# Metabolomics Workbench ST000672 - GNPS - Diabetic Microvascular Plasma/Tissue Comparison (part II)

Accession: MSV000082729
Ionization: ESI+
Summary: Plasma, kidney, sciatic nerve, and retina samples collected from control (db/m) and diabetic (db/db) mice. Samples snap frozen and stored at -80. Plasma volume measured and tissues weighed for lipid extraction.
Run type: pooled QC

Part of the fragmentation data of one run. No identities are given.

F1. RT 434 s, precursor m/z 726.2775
Dominant: [339.289,388.261,585.532]
Intermediate: [337.277,388.282,390.272,390.293,392.289,585.503]
Minor: [462.279]

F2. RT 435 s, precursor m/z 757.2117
Dominant: [264.268,577.572,738.621,739.626]
Intermediate: [265.271,558.561,559.562,576.569,595.581]
Minor: [594.580]

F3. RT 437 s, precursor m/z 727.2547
Dominant: [339.292,340.295,390.278,444.287,586.535]
Intermediate: [335.253,337.275,389.260,389.273,587.555]

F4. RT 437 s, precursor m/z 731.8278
Dominant: [339.290,340.293,341.296,342.299,391.281,392.283,393.284,590.552]
Intermediate: [390.275,589.543]

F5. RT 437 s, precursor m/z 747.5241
Dominant: [184.073,606.552]
Intermediate: [185.076,605.548,745.218]
Minor: [125.000]

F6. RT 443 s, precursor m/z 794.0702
Dominant: [184.073,605.551,788.614]
Intermediate: [185.077,186.077,524.381,614.603,652.572,653.533,788.660]

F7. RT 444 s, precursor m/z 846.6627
Dominant: [661.610,788.613]
Minor: [184.073]

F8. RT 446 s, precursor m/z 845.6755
Dominant: [660.599,845.679]
Intermediate: [184.073,605.546,659.599,746.567,785.516,828.682]
Minor: [666.623,787.667]

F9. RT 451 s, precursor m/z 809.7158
Dominant: [629.605,791.656]
Intermediate: [262.253,263.257,264.269,611.594,628.601,647.615]
Minor: [265.272,610.588]

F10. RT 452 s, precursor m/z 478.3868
Dominant: [88.114,478.390]

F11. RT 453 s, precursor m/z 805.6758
Dominant: [184.073,413.302,414.306,805.667]
Intermediate: [392.291,393.294,664.569,747.601]
Minor: [537.303,643.619]

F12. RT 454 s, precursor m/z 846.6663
Dominant: [661.610,788.612]
Intermediate: [184.073]

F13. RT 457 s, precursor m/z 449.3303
Dominant: [59.063,449.332]
Intermediate: [410.300]
Minor: [368.329]

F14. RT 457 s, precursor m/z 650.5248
Dominant: [353.272,379.282,632.611,650.532]
Intermediate: [381.305,407.321,545.448,573.483,632.633]
Minor: [633.533]

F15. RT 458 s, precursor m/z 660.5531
Dominant: [339.288,625.515,643.526,660.549]
Intermediate: [203.180,269.224,287.236,313.269,361.273]
Minor: [387.287]

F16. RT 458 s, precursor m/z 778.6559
Dominant: [778.644]
Intermediate: [264.267,387.288,598.587]
Minor: [184.072,262.250,389.305,392.288,616.605,637.551]

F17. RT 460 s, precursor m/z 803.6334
Dominant: [785.659]
Intermediate: [184.074,264.269,265.272,603.587,604.593,605.595,621.598,622.604,623.606]

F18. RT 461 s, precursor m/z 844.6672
Dominant: [647.616,809.669,827.677]
Intermediate: [629.604,844.671]
Minor: [264.268,628.605,646.614,659.597,665.625]

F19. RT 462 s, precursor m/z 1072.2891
Dominant: [1072.288]
Intermediate: [355.063,355.080,371.094,429.090,445.123,782.660,789.605,1037.298]
Minor: [341.020]

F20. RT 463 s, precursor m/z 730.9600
Dominant: [339.288,392.291,589.553]
Intermediate: [294.315,307.299,462.296,712.560]
Minor: [265.252,466.328]

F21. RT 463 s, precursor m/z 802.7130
Dominant: [184.073,604.593,622.603,784.654]
Intermediate: [264.269,265.272,603.585,621.597,640.619]
Minor: [602.585]

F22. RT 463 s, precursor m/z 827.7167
Dominant: [629.604,647.614,809.665]
Intermediate: [264.269,265.271,617.605,628.600,646.609,792.667,810.678]

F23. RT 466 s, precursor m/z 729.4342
Dominant: [339.289,340.293,390.273,391.279,588.543]
Intermediate: [392.293,444.285,462.297,463.299,589.557]

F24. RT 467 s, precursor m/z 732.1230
Dominant: [339.289,340.293,392.291,393.295,590.556,591.564]
Intermediate: [308.301,341.295,394.297,463.301]

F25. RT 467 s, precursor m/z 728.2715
Dominant: [339.289,390.276,587.539]
Intermediate: [462.294]
Minor: [305.278,390.311,569.529,710.565]

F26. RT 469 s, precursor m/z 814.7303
Dominant: [184.073,185.076,796.675]
Intermediate: [125.000,812.085]
Minor: [86.098,184.962,634.617,652.623]

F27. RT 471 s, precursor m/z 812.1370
Dominant: [264.269,631.620,793.670]
Intermediate: [265.272,613.610,630.616,649.630,794.673]
Minor: [615.624,632.623]

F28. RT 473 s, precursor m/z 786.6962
Dominant: [606.613,624.627,768.660]
Intermediate: [184.074,264.268,265.271,588.600,605.603]
Minor: [266.277,604.600]

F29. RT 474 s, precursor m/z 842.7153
Dominant: [184.073,824.679]
Intermediate: [264.268,604.605,643.616,644.620,661.628,662.633,766.651,784.666]

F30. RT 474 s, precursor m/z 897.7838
Dominant: [792.667,810.677,897.779]
Intermediate: [630.616,712.624,796.666,839.694]
Minor: [264.268,712.646,780.665]

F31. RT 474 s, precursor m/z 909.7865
Dominant: [630.619,792.671,810.676,909.783]
Intermediate: [264.269,612.608,648.628]
Minor: [431.342,491.361,493.382]

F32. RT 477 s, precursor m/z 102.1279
Dominant: [60.048,60.085,102.129]
Minor: [58.069,74.099]

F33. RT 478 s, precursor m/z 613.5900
Dominant: [578.522]
Intermediate: [313.275,314.278,339.289,340.294,596.529]

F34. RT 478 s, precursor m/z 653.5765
Dominant: [381.300,382.301,548.472,576.504,635.629]
Intermediate: [355.285,356.287,379.285,380.285,547.477]

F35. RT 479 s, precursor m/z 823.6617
Dominant: [823.659]
Intermediate: [643.631,660.596,682.582,764.593,813.698]
Minor: [184.074,640.584,780.568,805.661]

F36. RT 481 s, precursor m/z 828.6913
Dominant: [630.615,648.626,666.636,810.678,828.682]
Intermediate: [184.073,264.269,618.616]
Minor: [632.630,687.616]

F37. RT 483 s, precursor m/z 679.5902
Dominant: [379.285,380.287,381.301,382.304,407.316,408.319,574.488,602.520]
Intermediate: [661.629,662.541]

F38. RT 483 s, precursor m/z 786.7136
Dominant: [606.616,624.626]
Intermediate: [184.073]
Minor: [284.294,340.355,588.608,768.662]

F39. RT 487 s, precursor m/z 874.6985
Dominant: [689.642,816.644]
Intermediate: [184.073]

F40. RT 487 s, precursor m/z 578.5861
Dominant: [266.283,560.581,578.582]
Intermediate: [284.293,312.328]

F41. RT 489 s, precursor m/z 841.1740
Dominant: [184.073,841.163]
Intermediate: [822.686,823.682]
Minor: [125.001,660.621,660.657,781.560,839.633]

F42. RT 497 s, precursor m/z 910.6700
Dominant: [492.371,910.661]
Intermediate: [432.346,850.636]
Minor: [552.385,612.425]

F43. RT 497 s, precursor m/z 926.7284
Dominant: [868.674]
Intermediate: [184.073,795.684,821.698,821.725,839.703,866.617]
Minor: [794.684,812.681,813.707]

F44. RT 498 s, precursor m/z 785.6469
Dominant: [390.275,391.276,395.352,396.354,644.601]
Intermediate: [184.072,392.294,393.334,394.340,767.608]

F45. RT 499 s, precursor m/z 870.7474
Dominant: [794.684,870.736]
Intermediate: [184.073,632.632,812.694]
Minor: [59.064,185.076,264.268,614.623,650.642]

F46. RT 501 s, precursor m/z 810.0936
Dominant: [184.070,362.283,419.343,421.369,616.631,626.563,669.598,669.617,750.599,796.714]

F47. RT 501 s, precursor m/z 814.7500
Dominant: [634.641,652.657,796.690]
Intermediate: [184.074,264.269,265.273,616.629,632.634,633.637]
Minor: [266.277]

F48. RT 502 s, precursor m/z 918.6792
Dominant: [831.663,918.692]
Intermediate: [184.074,830.663]
Minor: [816.652,816.701,817.647,817.716,836.667,860.677]

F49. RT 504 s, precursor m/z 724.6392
Dominant: [88.113,724.642]
Intermediate: [664.454]
Minor: [102.129,339.280,521.447,552.308,608.400,609.517,707.494]

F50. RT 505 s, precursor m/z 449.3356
Dominant: [59.063,449.334]
Intermediate: [350.343,410.322,419.345,428.330]
Minor: [71.095,206.046,368.340]

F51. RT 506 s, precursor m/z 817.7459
Dominant: [184.073,185.076,655.668]
Intermediate: [186.078,636.653,637.656,653.663,654.665,799.695,815.087]

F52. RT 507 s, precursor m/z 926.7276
Dominant: [868.676,926.730]
Intermediate: [184.073,866.592]
Minor: [541.296,823.560]

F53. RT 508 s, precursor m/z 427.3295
Dominant: [418.324,427.330]
Intermediate: [162.948,264.262,308.210,315.257,418.351]
Minor: [121.101,185.115,222.030]

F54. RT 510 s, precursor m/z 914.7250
Dominant: [856.672,914.715]
Intermediate: [184.073]
Minor: [653.657,809.702,827.709]

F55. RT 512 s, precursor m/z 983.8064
Dominant: [282.279,966.775]
Intermediate: [280.264,308.294,561.522,587.539,589.555,700.529,870.688,983.809]

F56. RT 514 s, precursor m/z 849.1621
Dominant: [184.074,844.670,849.161]
Intermediate: [185.076,186.077,562.411,831.663,845.679]
Minor: [661.622,830.662]

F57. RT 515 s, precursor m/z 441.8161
Dominant: [321.210,441.817]
Intermediate: [379.286]
Minor: [163.018,293.170,339.224]

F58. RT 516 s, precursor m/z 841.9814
Dominant: [184.073,823.715]
Intermediate: [643.649,661.662,679.673,817.712,837.673,838.678]
Minor: [815.693,816.703]

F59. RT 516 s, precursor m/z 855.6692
Dominant: [844.675,855.664]
Intermediate: [184.072,683.592,714.639,807.586,845.680]
Minor: [504.343,661.603]

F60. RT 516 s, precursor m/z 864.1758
Dominant: [504.347,505.346,562.419,563.430,693.983]
Intermediate: [661.611,662.614,823.546,824.562,845.678]
